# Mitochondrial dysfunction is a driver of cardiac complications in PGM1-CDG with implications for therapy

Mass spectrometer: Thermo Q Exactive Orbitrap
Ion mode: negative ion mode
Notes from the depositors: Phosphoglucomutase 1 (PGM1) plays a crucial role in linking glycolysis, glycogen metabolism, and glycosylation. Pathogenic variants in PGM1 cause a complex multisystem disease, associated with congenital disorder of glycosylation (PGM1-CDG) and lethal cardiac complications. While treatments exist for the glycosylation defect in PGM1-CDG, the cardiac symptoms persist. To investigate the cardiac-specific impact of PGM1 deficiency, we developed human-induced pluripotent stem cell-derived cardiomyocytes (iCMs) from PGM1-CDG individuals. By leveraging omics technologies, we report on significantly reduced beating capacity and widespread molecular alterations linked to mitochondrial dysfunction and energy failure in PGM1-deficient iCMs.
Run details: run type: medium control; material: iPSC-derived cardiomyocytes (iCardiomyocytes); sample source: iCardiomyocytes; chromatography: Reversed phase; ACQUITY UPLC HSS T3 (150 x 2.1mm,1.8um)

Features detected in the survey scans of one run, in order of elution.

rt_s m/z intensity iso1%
64 225.024 7.1e5 -
64 829.126 5.7e5 29
64 529.038 5.5e5 25
64 732.015 4.7e5 -
64 887.027 4.0e5 -
65 255.107 3.8e6 9
65 156.991 2.6e6 -
65 141.014 1.6e6 -
65 141.015 1.5e6 -
65 501.117 1.4e6 17
65 583.120 1.2e6 21
65 305.015 6.1e5 -
65 568.010 6.0e5 -
65 227.101 5.9e5 -
65 387.015 3.9e5 -
65 470.988 3.8e5 -
65 223.015 3.7e5 -
66 173.104 5.4e6 -
66 337.110 1.9e6 13
66 419.113 1.6e6 14
66 388.984 4.0e5 -
66 473.111 3.7e5 -
67 627.019 6.4e5 16
67 709.021 4.0e5 -
67 381.009 1.2e6 -
67 131.083 9.6e5 -
67 545.016 6.2e5 17
68 463.012 1.0e6 13
68 236.065 4.1e5 -
69 217.003 3.8e6 6
69 299.005 1.8e6 8
71 317.976 6.1e6 9
71 316.978 2.4e6 -
71 201.025 2.0e6 -
71 303.961 4.5e5 -
71 235.973 1.0e7 1
71 156.013 4.0e6 -
71 467.967 7.1e5 -
71 385.963 3.8e5 -
73 398.982 1.7e6 -
